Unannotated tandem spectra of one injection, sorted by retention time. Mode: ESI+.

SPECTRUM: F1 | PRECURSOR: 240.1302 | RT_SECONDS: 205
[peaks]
Mz 105.0291 Int 23,
Mz 117.0873 Int 11,
Mz 163.0732 Int 100,
Mz 164.0766 Int 8
$$$$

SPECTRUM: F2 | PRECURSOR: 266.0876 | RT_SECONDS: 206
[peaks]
Mz 87.0341 Int 13,
Mz 100.0699 Int 18,
Mz 105.0316 Int 19,
Mz 152.0793 Int 11,
Mz 155.0715 Int 15,
Mz 163.0740 Int 34,
Mz 182.9705 Int 24,
Mz 194.9713 Int 25,
Mz 212.9854 Int 16,
Mz 221.1223 Int 11,
Mz 223.0781 Int 12,
Mz 230.9945 Int 17,
Mz 253.0175 Int 100,
Mz 254.0144 Int 33
$$$$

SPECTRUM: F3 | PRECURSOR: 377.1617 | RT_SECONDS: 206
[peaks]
Mz 197.0822 Int 5,
Mz 258.1012 Int 100,
Mz 259.1056 Int 4,
Mz 295.0833 Int 6,
Mz 313.0968 Int 5
$$$$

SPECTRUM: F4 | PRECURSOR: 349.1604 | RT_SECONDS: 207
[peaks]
Mz 99.0323 Int 13,
Mz 135.0563 Int 15,
Mz 139.1076 Int 14,
Mz 149.0599 Int 40,
Mz 162.0894 Int 17,
Mz 181.0479 Int 17,
Mz 207.0913 Int 14,
Mz 226.1076 Int 24,
Mz 227.1404 Int 16,
Mz 233.0626 Int 16,
Mz 233.0779 Int 20,
Mz 234.0939 Int 18,
Mz 339.1222 Int 14,
Mz 347.1480 Int 100
$$$$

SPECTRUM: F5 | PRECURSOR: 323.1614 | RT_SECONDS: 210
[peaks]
Mz 95.0466 Int 6,
Mz 107.0433 Int 10,
Mz 123.1125 Int 6,
Mz 134.0897 Int 5,
Mz 149.0587 Int 16,
Mz 188.0785 Int 5,
Mz 193.0805 Int 10,
Mz 224.0849 Int 7,
Mz 265.1566 Int 6,
Mz 283.1167 Int 6,
Mz 287.1324 Int 7,
Mz 308.2582 Int 9,
Mz 321.1892 Int 11,
Mz 323.1603 Int 100
$$$$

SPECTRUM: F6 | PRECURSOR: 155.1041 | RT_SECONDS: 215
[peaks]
Mz 91.0506 Int 5,
Mz 109.0962 Int 100,
Mz 110.0984 Int 5,
Mz 113.9579 Int 11,
Mz 127.1166 Int 7,
Mz 131.9478 Int 7,
Mz 137.0942 Int 18,
Mz 155.1039 Int 24
$$$$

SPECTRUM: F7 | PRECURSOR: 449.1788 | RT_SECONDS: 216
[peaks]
Mz 133.0637 Int 9,
Mz 134.0661 Int 3,
Mz 171.1064 Int 5,
Mz 227.1265 Int 4,
Mz 241.1458 Int 3,
Mz 311.0684 Int 4,
Mz 317.1495 Int 3,
Mz 385.2331 Int 4,
Mz 407.0567 Int 3,
Mz 429.2451 Int 8,
Mz 447.2057 Int 3,
Mz 447.2387 Int 7,
Mz 447.2651 Int 10,
Mz 449.1770 Int 100
$$$$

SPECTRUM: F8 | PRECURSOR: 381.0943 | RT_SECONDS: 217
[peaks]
Mz 135.0741 Int 4,
Mz 186.0831 Int 4,
Mz 221.1347 Int 4,
Mz 230.1120 Int 4,
Mz 233.0777 Int 31,
Mz 262.1737 Int 4,
Mz 277.1032 Int 4,
Mz 363.2031 Int 6,
Mz 370.9206 Int 6,
Mz 379.1714 Int 10,
Mz 379.1996 Int 5,
Mz 379.2268 Int 4,
Mz 379.2562 Int 7,
Mz 381.0962 Int 100
$$$$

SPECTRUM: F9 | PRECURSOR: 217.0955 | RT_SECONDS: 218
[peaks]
Mz 105.0415 Int 63,
Mz 130.9927 Int 65,
Mz 140.9930 Int 57,
Mz 145.0739 Int 52,
Mz 148.0377 Int 39,
Mz 161.0171 Int 52,
Mz 161.0365 Int 43,
Mz 175.0737 Int 50,
Mz 175.1509 Int 59,
Mz 193.0979 Int 57,
Mz 194.0935 Int 85,
Mz 195.0423 Int 100,
Mz 195.9635 Int 46,
Mz 212.9975 Int 46
$$$$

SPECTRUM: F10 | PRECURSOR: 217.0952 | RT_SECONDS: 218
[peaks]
Mz 95.0806 Int 6,
Mz 105.0308 Int 27,
Mz 119.0410 Int 7,
Mz 170.0632 Int 8,
Mz 176.0968 Int 9,
Mz 185.0834 Int 9,
Mz 190.9493 Int 5,
Mz 194.0984 Int 6,
Mz 195.0477 Int 6,
Mz 196.0979 Int 7,
Mz 198.8736 Int 9,
Mz 202.1084 Int 6,
Mz 208.0913 Int 13,
Mz 217.0987 Int 100
$$$$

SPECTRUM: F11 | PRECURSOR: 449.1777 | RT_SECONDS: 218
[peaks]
Mz 89.0529 Int 4,
Mz 149.0205 Int 12,
Mz 149.0584 Int 20,
Mz 150.0609 Int 7,
Mz 171.1303 Int 2,
Mz 193.0849 Int 8,
Mz 205.0896 Int 2,
Mz 229.0696 Int 2,
Mz 333.0896 Int 3,
Mz 372.2063 Int 2,
Mz 393.0813 Int 3,
Mz 447.2381 Int 10,
Mz 447.2762 Int 6,
Mz 449.1776 Int 100
$$$$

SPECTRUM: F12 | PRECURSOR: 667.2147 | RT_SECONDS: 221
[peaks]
Mz 337.1045 Int 50,
Mz 338.1106 Int 10,
Mz 353.0988 Int 100,
Mz 354.1056 Int 20,
Mz 355.1043 Int 4
$$$$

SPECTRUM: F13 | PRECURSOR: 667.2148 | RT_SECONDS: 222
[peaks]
Mz 337.1087 Int 58,
Mz 338.1092 Int 23,
Mz 339.1206 Int 10,
Mz 353.1037 Int 100,
Mz 354.0984 Int 30,
Mz 355.0918 Int 12,
Mz 365.1350 Int 8,
Mz 377.6890 Int 8,
Mz 549.2328 Int 26,
Mz 549.3604 Int 10,
Mz 609.2581 Int 29,
Mz 665.3060 Int 12,
Mz 665.3381 Int 13,
Mz 665.4449 Int 13
$$$$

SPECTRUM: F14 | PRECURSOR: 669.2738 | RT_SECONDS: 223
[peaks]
Mz 151.1077 Int 4,
Mz 227.1413 Int 7,
Mz 337.1030 Int 22,
Mz 338.1090 Int 6,
Mz 347.1902 Int 6,
Mz 353.1005 Int 27,
Mz 353.2277 Int 3,
Mz 355.1048 Int 3,
Mz 430.1918 Int 4,
Mz 549.2620 Int 4,
Mz 609.2507 Int 23,
Mz 610.2568 Int 14,
Mz 667.3320 Int 5,
Mz 669.2709 Int 100
$$$$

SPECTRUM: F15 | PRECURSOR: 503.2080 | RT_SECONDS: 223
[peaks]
Mz 223.1020 Int 18,
Mz 233.0774 Int 49,
Mz 238.0614 Int 15,
Mz 261.1097 Int 49,
Mz 266.1255 Int 14,
Mz 293.1141 Int 45,
Mz 301.0837 Int 18,
Mz 339.1690 Int 15,
Mz 473.1866 Int 15,
Mz 485.1921 Int 36,
Mz 501.2421 Int 20,
Mz 501.2825 Int 46,
Mz 501.3292 Int 29,
Mz 503.2108 Int 100
$$$$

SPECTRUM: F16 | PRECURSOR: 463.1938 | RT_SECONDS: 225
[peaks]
Mz 123.0735 Int 3,
Mz 173.0856 Int 3,
Mz 204.1266 Int 3,
Mz 285.0484 Int 3,
Mz 347.1042 Int 4,
Mz 348.1143 Int 4,
Mz 367.1129 Int 3,
Mz 372.2440 Int 3,
Mz 403.2008 Int 3,
Mz 416.0400 Int 3,
Mz 443.2697 Int 5,
Mz 461.2120 Int 3,
Mz 461.2714 Int 7,
Mz 463.1945 Int 100
$$$$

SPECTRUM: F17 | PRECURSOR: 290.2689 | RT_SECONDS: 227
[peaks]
Mz 117.0651 Int 9,
Mz 149.0952 Int 11,
Mz 151.1496 Int 21,
Mz 165.0815 Int 13,
Mz 173.0976 Int 9,
Mz 177.0856 Int 8,
Mz 205.1181 Int 9,
Mz 219.1075 Int 12,
Mz 242.2486 Int 33,
Mz 243.2466 Int 16,
Mz 271.2220 Int 8,
Mz 272.2592 Int 19,
Mz 273.1766 Int 10,
Mz 290.2716 Int 100
$$$$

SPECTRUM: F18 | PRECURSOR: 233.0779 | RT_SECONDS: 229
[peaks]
Mz 107.0853 Int 2,
Mz 121.0413 Int 2,
Mz 137.0254 Int 3,
Mz 143.0297 Int 2,
Mz 151.1131 Int 1,
Mz 163.1076 Int 2,
Mz 186.0637 Int 2,
Mz 202.0388 Int 4,
Mz 210.1154 Int 3,
Mz 213.0462 Int 2,
Mz 217.1216 Int 2,
Mz 219.1032 Int 2,
Mz 220.0556 Int 3,
Mz 233.0786 Int 100
$$$$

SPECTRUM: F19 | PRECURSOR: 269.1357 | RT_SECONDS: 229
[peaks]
Mz 99.0774 Int 11,
Mz 111.1127 Int 23,
Mz 155.0473 Int 13,
Mz 161.9965 Int 11,
Mz 180.1112 Int 11,
Mz 194.1509 Int 7,
Mz 239.1308 Int 8,
Mz 251.1568 Int 11,
Mz 251.2024 Int 8,
Mz 261.1045 Int 8,
Mz 265.0584 Int 10,
Mz 267.1577 Int 15,
Mz 267.2103 Int 9,
Mz 269.1331 Int 100
$$$$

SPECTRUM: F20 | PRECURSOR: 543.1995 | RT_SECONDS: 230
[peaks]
Mz 227.1181 Int 6,
Mz 228.1667 Int 7,
Mz 233.0757 Int 16,
Mz 277.1761 Int 8,
Mz 305.1435 Int 7,
Mz 333.1064 Int 8,
Mz 337.1046 Int 46,
Mz 367.2521 Int 11,
Mz 386.1437 Int 7,
Mz 525.3142 Int 8,
Mz 540.3149 Int 8,
Mz 541.1843 Int 8,
Mz 541.3162 Int 10,
Mz 543.2003 Int 100
$$$$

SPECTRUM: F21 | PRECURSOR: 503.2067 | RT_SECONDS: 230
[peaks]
Mz 167.0664 Int 8,
Mz 191.0702 Int 10,
Mz 234.0674 Int 8,
Mz 251.0716 Int 10,
Mz 261.1082 Int 50,
Mz 265.1195 Int 17,
Mz 293.1126 Int 37,
Mz 299.0859 Int 9,
Mz 319.1359 Int 15,
Mz 473.1961 Int 30,
Mz 485.2026 Int 21,
Mz 501.2749 Int 20,
Mz 501.3267 Int 9,
Mz 503.2133 Int 100
$$$$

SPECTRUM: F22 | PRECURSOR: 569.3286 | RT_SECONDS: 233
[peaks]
Mz 163.0704 Int 8,
Mz 213.1017 Int 10,
Mz 261.1035 Int 22,
Mz 274.2008 Int 8,
Mz 293.2085 Int 8,
Mz 334.1935 Int 9,
Mz 338.0966 Int 8,
Mz 409.2114 Int 9,
Mz 434.2258 Int 8,
Mz 566.3591 Int 12,
Mz 567.2377 Int 11,
Mz 567.2705 Int 11,
Mz 567.3561 Int 28,
Mz 569.3320 Int 100
$$$$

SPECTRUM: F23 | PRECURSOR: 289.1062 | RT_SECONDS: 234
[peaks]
Mz 95.0780 Int 5,
Mz 105.0276 Int 4,
Mz 109.0942 Int 5,
Mz 173.1331 Int 5,
Mz 191.0628 Int 6,
Mz 205.1043 Int 6,
Mz 207.0461 Int 4,
Mz 213.0593 Int 5,
Mz 215.0182 Int 4,
Mz 222.1151 Int 5,
Mz 250.0789 Int 5,
Mz 253.1211 Int 5,
Mz 266.0857 Int 6,
Mz 289.1048 Int 100
$$$$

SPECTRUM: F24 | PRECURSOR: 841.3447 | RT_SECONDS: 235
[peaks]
Mz 279.1685 Int 1,
Mz 339.1956 Int 2,
Mz 399.1561 Int 2,
Mz 541.2392 Int 2,
Mz 601.2577 Int 2,
Mz 661.2864 Int 3,
Mz 662.2847 Int 1,
Mz 721.3070 Int 4,
Mz 722.3145 Int 2,
Mz 781.3243 Int 13,
Mz 782.3317 Int 5,
Mz 783.3308 Int 2,
Mz 839.3164 Int 2,
Mz 841.3455 Int 100
$$$$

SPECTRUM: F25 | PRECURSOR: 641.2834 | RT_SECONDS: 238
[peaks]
Mz 155.0956 Int 5,
Mz 227.1279 Int 16,
Mz 245.0699 Int 8,
Mz 397.1641 Int 4,
Mz 453.1828 Int 30,
Mz 454.1824 Int 12,
Mz 471.1871 Int 9,
Mz 593.2988 Int 5,
Mz 637.4476 Int 9,
Mz 638.3158 Int 9,
Mz 638.3797 Int 8,
Mz 639.2845 Int 5,
Mz 639.3349 Int 15,
Mz 641.2879 Int 100
$$$$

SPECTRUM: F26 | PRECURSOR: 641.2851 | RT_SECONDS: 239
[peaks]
Mz 143.1092 Int 8,
Mz 227.1239 Int 12,
Mz 247.0653 Int 7,
Mz 274.1321 Int 6,
Mz 333.1469 Int 6,
Mz 337.1043 Int 7,
Mz 397.2096 Int 7,
Mz 402.1028 Int 6,
Mz 417.0811 Int 6,
Mz 453.1801 Int 36,
Mz 471.1866 Int 11,
Mz 638.3229 Int 10,
Mz 639.3298 Int 34,
Mz 641.2854 Int 100
$$$$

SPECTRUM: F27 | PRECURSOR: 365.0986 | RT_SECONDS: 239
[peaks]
Mz 107.0793 Int 2,
Mz 151.1099 Int 7,
Mz 180.9879 Int 7,
Mz 181.1976 Int 3,
Mz 211.0996 Int 3,
Mz 234.0857 Int 3,
Mz 243.0892 Int 4,
Mz 285.1034 Int 2,
Mz 302.2484 Int 4,
Mz 349.2210 Int 3,
Mz 357.2008 Int 3,
Mz 363.1884 Int 4,
Mz 363.2213 Int 4,
Mz 365.0996 Int 100
$$$$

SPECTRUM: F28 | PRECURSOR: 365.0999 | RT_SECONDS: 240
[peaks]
Mz 149.0645 Int 4,
Mz 152.9876 Int 3,
Mz 180.9882 Int 13,
Mz 211.0889 Int 4,
Mz 237.0469 Int 5,
Mz 243.1008 Int 4,
Mz 255.0633 Int 5,
Mz 311.1301 Int 3,
Mz 345.2072 Int 2,
Mz 345.2505 Int 3,
Mz 363.1685 Int 4,
Mz 363.2148 Int 6,
Mz 363.2589 Int 2,
Mz 365.1000 Int 100
$$$$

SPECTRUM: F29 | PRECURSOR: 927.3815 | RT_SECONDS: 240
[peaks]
Mz 305.1870 Int 2,
Mz 365.2150 Int 3,
Mz 507.2360 Int 2,
Mz 612.2776 Int 2,
Mz 627.2831 Int 4,
Mz 747.3292 Int 5,
Mz 748.3315 Int 2,
Mz 807.3366 Int 4,
Mz 808.3428 Int 2,
Mz 867.2897 Int 2,
Mz 867.3574 Int 15,
Mz 868.3627 Int 9,
Mz 869.3907 Int 2,
Mz 927.3800 Int 100
$$$$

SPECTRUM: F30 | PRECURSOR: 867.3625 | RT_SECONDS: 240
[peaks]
Mz 99.0747 Int 3,
Mz 305.1880 Int 2,
Mz 306.2029 Int 2,
Mz 437.1986 Int 3,
Mz 453.1677 Int 4,
Mz 489.2845 Int 2,
Mz 507.2321 Int 4,
Mz 552.3115 Int 3,
Mz 747.3298 Int 4,
Mz 807.3392 Int 20,
Mz 808.3427 Int 7,
Mz 863.4548 Int 3,
Mz 865.4547 Int 3,
Mz 867.3600 Int 100
$$$$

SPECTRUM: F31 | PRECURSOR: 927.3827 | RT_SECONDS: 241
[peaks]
Mz 365.2222 Int 1,
Mz 425.2363 Int 1,
Mz 437.1916 Int 1,
Mz 567.2531 Int 1,
Mz 688.3073 Int 1,
Mz 747.3159 Int 1,
Mz 807.3431 Int 6,
Mz 808.3489 Int 2,
Mz 809.3358 Int 1,
Mz 867.3648 Int 13,
Mz 868.3623 Int 6,
Mz 869.3563 Int 1,
Mz 925.4816 Int 1,
Mz 927.3821 Int 100
$$$$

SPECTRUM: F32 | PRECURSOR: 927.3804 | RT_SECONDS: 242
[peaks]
Mz 207.1141 Int 1,
Mz 219.1163 Int 1,
Mz 247.1500 Int 1,
Mz 316.2840 Int 1,
Mz 365.2099 Int 1,
Mz 425.2373 Int 1,
Mz 627.2874 Int 1,
Mz 747.3220 Int 2,
Mz 807.3383 Int 3,
Mz 808.3405 Int 1,
Mz 867.3616 Int 10,
Mz 868.3621 Int 3,
Mz 869.3749 Int 1,
Mz 927.3829 Int 100
$$$$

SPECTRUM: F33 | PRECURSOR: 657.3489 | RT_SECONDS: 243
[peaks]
Mz 189.1124 Int 22,
Mz 227.1274 Int 100,
Mz 335.2161 Int 20,
Mz 349.2312 Int 17,
Mz 397.2211 Int 49,
Mz 415.2379 Int 29,
Mz 451.2290 Int 20,
Mz 469.2408 Int 91,
Mz 470.2460 Int 29,
Mz 621.3246 Int 32,
Mz 639.3503 Int 37,
Mz 640.3320 Int 26,
Mz 654.3533 Int 28,
Mz 655.3571 Int 18
$$$$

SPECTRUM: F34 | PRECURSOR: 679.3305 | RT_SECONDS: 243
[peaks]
Mz 184.0709 Int 7,
Mz 335.2213 Int 7,
Mz 337.1063 Int 34,
Mz 338.1064 Int 12,
Mz 363.2173 Int 8,
Mz 365.1354 Int 100,
Mz 365.1968 Int 7,
Mz 366.1402 Int 15,
Mz 367.2077 Int 8,
Mz 381.1336 Int 13,
Mz 382.1304 Int 7,
Mz 677.3777 Int 10,
Mz 677.4379 Int 21,
Mz 679.3299 Int 76
$$$$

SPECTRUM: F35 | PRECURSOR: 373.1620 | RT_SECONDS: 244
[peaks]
Mz 139.0738 Int 4,
Mz 157.0822 Int 4,
Mz 163.0752 Int 8,
Mz 183.1345 Int 6,
Mz 217.1199 Int 4,
Mz 268.2596 Int 12,
Mz 303.2191 Int 3,
Mz 349.0119 Int 3,
Mz 352.7046 Int 3,
Mz 353.1990 Int 4,
Mz 357.2329 Int 4,
Mz 371.2124 Int 4,
Mz 371.2762 Int 20,
Mz 373.1610 Int 100
$$$$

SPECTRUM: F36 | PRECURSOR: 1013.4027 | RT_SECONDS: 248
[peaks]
Mz 144.0852 Int 16,
Mz 183.1139 Int 15,
Mz 193.1062 Int 17,
Mz 273.1593 Int 24,
Mz 304.1700 Int 14,
Mz 537.2610 Int 23,
Mz 593.2629 Int 15,
Mz 597.3105 Int 21,
Mz 713.3149 Int 19,
Mz 893.3765 Int 43,
Mz 894.3480 Int 18,
Mz 953.3943 Int 100,
Mz 954.4005 Int 30,
Mz 955.4185 Int 18
$$$$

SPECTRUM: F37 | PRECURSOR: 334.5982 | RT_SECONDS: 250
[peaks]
Mz 105.0301 Int 24,
Mz 149.0570 Int 100,
Mz 150.0601 Int 29,
Mz 160.9890 Int 6,
Mz 178.9994 Int 7,
Mz 197.0092 Int 8,
Mz 215.0191 Int 10,
Mz 267.0518 Int 8,
Mz 285.0638 Int 6
$$$$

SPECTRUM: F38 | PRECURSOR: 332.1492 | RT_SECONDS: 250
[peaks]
Mz 105.0290 Int 6,
Mz 149.0571 Int 100,
Mz 150.0598 Int 10
$$$$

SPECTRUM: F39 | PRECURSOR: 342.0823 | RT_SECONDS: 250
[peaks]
Mz 105.0290 Int 91,
Mz 106.0317 Int 8,
Mz 149.0564 Int 100,
Mz 150.0595 Int 11,
Mz 163.0726 Int 13,
Mz 212.9829 Int 9,
Mz 238.9988 Int 25,
Mz 265.0144 Int 14,
Mz 281.0280 Int 7,
Mz 283.0260 Int 96,
Mz 284.0264 Int 7,
Mz 285.0254 Int 11,
Mz 340.1126 Int 16,
Mz 342.0833 Int 16
$$$$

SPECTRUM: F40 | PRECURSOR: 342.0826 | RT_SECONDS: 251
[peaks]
Mz 105.0292 Int 79,
Mz 149.0569 Int 100,
Mz 150.0591 Int 16,
Mz 163.0739 Int 18,
Mz 212.9828 Int 10,
Mz 220.9880 Int 6,
Mz 238.9996 Int 15,
Mz 265.0150 Int 19,
Mz 267.0115 Int 5,
Mz 283.0245 Int 93,
Mz 284.0298 Int 11,
Mz 285.0249 Int 9,
Mz 340.1145 Int 5,
Mz 342.0836 Int 21
$$$$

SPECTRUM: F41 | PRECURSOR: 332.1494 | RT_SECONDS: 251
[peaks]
Mz 105.0298 Int 9,
Mz 149.0569 Int 100,
Mz 150.0607 Int 13
$$$$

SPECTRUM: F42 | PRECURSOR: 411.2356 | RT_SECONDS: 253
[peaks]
Mz 125.0515 Int 6,
Mz 127.1486 Int 6,
Mz 149.0593 Int 12,
Mz 194.1266 Int 7,
Mz 204.0904 Int 6,
Mz 228.1054 Int 6,
Mz 237.0020 Int 8,
Mz 271.0704 Int 10,
Mz 283.1454 Int 6,
Mz 297.1567 Int 7,
Mz 329.2722 Int 6,
Mz 369.7073 Int 7,
Mz 409.3482 Int 6,
Mz 411.2352 Int 100
$$$$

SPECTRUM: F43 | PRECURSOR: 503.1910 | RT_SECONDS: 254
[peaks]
Mz 105.0280 Int 4,
Mz 149.0568 Int 100,
Mz 150.0595 Int 11,
Mz 193.0841 Int 21,
Mz 293.1025 Int 8,
Mz 337.1291 Int 11
$$$$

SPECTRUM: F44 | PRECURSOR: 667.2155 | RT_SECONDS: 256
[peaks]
Mz 337.1046 Int 100,
Mz 338.1096 Int 20,
Mz 339.2475 Int 5,
Mz 353.0983 Int 10
$$$$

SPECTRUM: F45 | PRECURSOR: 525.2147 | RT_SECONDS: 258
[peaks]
Mz 137.9693 Int 2,
Mz 157.0761 Int 4,
Mz 251.1416 Int 2,
Mz 261.1111 Int 7,
Mz 305.0976 Int 11,
Mz 403.1725 Int 5,
Mz 404.1682 Int 3,
Mz 409.1352 Int 5,
Mz 410.1219 Int 3,
Mz 468.3448 Int 3,
Mz 522.3494 Int 3,
Mz 523.2891 Int 5,
Mz 523.3131 Int 5,
Mz 525.2113 Int 100
$$$$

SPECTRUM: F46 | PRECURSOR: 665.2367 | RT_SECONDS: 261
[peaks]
Mz 337.1043 Int 63,
Mz 337.2340 Int 4,
Mz 338.1083 Int 15,
Mz 351.1206 Int 100,
Mz 352.1237 Int 31
$$$$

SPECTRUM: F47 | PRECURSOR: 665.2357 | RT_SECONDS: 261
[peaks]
Mz 337.1053 Int 61,
Mz 338.1063 Int 20,
Mz 351.1216 Int 100,
Mz 352.1255 Int 19,
Mz 353.1287 Int 4,
Mz 663.4253 Int 5
$$$$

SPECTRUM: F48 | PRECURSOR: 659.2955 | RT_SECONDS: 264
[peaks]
Mz 337.1051 Int 15,
Mz 345.1797 Int 100,
Mz 346.1824 Int 18
$$$$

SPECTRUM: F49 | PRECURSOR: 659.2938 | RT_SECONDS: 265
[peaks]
Mz 289.1193 Int 8,
Mz 291.2153 Int 7,
Mz 335.2186 Int 7,
Mz 337.1031 Int 30,
Mz 345.1792 Int 100,
Mz 346.1877 Int 23,
Mz 346.2534 Int 7,
Mz 347.1648 Int 20,
Mz 359.2211 Int 9,
Mz 365.1413 Int 10,
Mz 366.1465 Int 13,
Mz 552.2933 Int 7,
Mz 657.3409 Int 8,
Mz 657.3854 Int 18
$$$$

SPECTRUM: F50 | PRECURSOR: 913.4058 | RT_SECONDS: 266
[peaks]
Mz 137.1095 Int 7,
Mz 246.1384 Int 7,
Mz 249.1694 Int 7,
Mz 402.9459 Int 7,
Mz 415.2086 Int 14,
Mz 476.2362 Int 7,
Mz 491.2539 Int 9,
Mz 665.2416 Int 8,
Mz 853.3869 Int 15,
Mz 909.5853 Int 9,
Mz 910.5686 Int 8,
Mz 911.4692 Int 8,
Mz 911.5463 Int 8,
Mz 913.4016 Int 100
$$$$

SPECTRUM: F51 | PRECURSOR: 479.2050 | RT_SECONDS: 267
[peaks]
Mz 125.0908 Int 2,
Mz 137.1325 Int 2,
Mz 191.1080 Int 2,
Mz 291.1944 Int 3,
Mz 309.2502 Int 2,
Mz 319.1603 Int 2,
Mz 332.2038 Int 3,
Mz 341.1334 Int 2,
Mz 415.3179 Int 2,
Mz 441.3396 Int 3,
Mz 445.3015 Int 2,
Mz 461.3039 Int 3,
Mz 477.2836 Int 8,
Mz 479.2028 Int 100
$$$$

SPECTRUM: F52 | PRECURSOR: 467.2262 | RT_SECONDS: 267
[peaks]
Mz 117.9927 Int 9,
Mz 126.0466 Int 9,
Mz 148.1136 Int 9,
Mz 149.0504 Int 13,
Mz 177.0878 Int 13,
Mz 246.9765 Int 10,
Mz 337.1198 Int 9,
Mz 383.2627 Int 9,
Mz 407.2031 Int 21,
Mz 431.3134 Int 10,
Mz 465.2528 Int 24,
Mz 465.3207 Int 10,
Mz 465.3550 Int 9,
Mz 467.2283 Int 100
$$$$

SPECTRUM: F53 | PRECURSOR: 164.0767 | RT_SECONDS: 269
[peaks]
Mz 105.0292 Int 100,
Mz 106.0335 Int 15,
Mz 164.0762 Int 33
$$$$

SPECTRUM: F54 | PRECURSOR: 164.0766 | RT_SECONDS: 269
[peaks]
Mz 105.0290 Int 100,
Mz 106.0343 Int 9,
Mz 164.0763 Int 37
$$$$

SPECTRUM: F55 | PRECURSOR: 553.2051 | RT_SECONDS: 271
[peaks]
Mz 102.0666 Int 2,
Mz 133.0827 Int 2,
Mz 146.0961 Int 2,
Mz 149.0598 Int 9,
Mz 177.1116 Int 2,
Mz 188.0967 Int 1,
Mz 333.0940 Int 9,
Mz 334.0982 Int 3,
Mz 550.3374 Int 3,
Mz 550.5721 Int 2,
Mz 551.3182 Int 15,
Mz 551.5700 Int 9,
Mz 551.6577 Int 5,
Mz 553.2042 Int 100
$$$$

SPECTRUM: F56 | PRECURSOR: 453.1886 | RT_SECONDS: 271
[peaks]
Mz 89.0543 Int 4,
Mz 145.1188 Int 3,
Mz 153.0885 Int 2,
Mz 197.8762 Int 2,
Mz 221.1571 Int 3,
Mz 241.2137 Int 2,
Mz 273.1720 Int 2,
Mz 275.2417 Int 2,
Mz 317.1894 Int 2,
Mz 319.1870 Int 2,
Mz 408.0642 Int 2,
Mz 435.3274 Int 2,
Mz 451.3038 Int 3,
Mz 453.1885 Int 100
$$$$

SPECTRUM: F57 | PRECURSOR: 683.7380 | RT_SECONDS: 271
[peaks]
Mz 89.0546 Int 5,
Mz 133.0833 Int 10,
Mz 166.0861 Int 6,
Mz 177.1101 Int 8,
Mz 254.1405 Int 7,
Mz 337.1035 Int 13,
Mz 338.1078 Int 10,
Mz 365.1366 Int 7,
Mz 366.1387 Int 10,
Mz 680.4611 Int 11,
Mz 681.3887 Int 9,
Mz 681.7402 Int 11,
Mz 682.0812 Int 24,
Mz 683.7343 Int 100
$$$$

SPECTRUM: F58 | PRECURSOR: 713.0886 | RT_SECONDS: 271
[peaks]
Mz 89.0538 Int 8,
Mz 124.0799 Int 5,
Mz 133.0860 Int 6,
Mz 177.1119 Int 8,
Mz 265.1664 Int 5,
Mz 289.1936 Int 5,
Mz 399.1833 Int 5,
Mz 407.2026 Int 7,
Mz 705.7685 Int 6,
Mz 710.3900 Int 5,
Mz 710.7445 Int 7,
Mz 711.0981 Int 16,
Mz 711.4297 Int 15,
Mz 713.0862 Int 100
$$$$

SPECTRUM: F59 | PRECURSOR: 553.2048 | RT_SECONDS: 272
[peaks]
Mz 133.0826 Int 1,
Mz 149.0583 Int 1,
Mz 177.1116 Int 2,
Mz 226.1229 Int 1,
Mz 293.2109 Int 1,
Mz 333.0940 Int 4,
Mz 388.3081 Int 2,
Mz 550.3236 Int 2,
Mz 550.6367 Int 2,
Mz 551.3198 Int 18,
Mz 551.3871 Int 2,
Mz 551.5697 Int 3,
Mz 551.6570 Int 12,
Mz 553.2044 Int 100
$$$$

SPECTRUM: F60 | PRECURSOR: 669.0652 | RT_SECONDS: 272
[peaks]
Mz 89.0551 Int 6,
Mz 133.0822 Int 8,
Mz 144.0734 Int 4,
Mz 177.1108 Int 6,
Mz 188.1018 Int 5,
Mz 210.1156 Int 6,
Mz 247.2092 Int 4,
Mz 254.1407 Int 4,
Mz 291.2353 Int 5,
Mz 662.0612 Int 3,
Mz 666.7140 Int 9,
Mz 667.0618 Int 15,
Mz 667.4044 Int 18,
Mz 669.0587 Int 100
$$$$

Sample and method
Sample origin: Homo sapiens
Instrument: maXis
Material: skin
Clinical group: healthy
Title: DrugMetabolism
Tags: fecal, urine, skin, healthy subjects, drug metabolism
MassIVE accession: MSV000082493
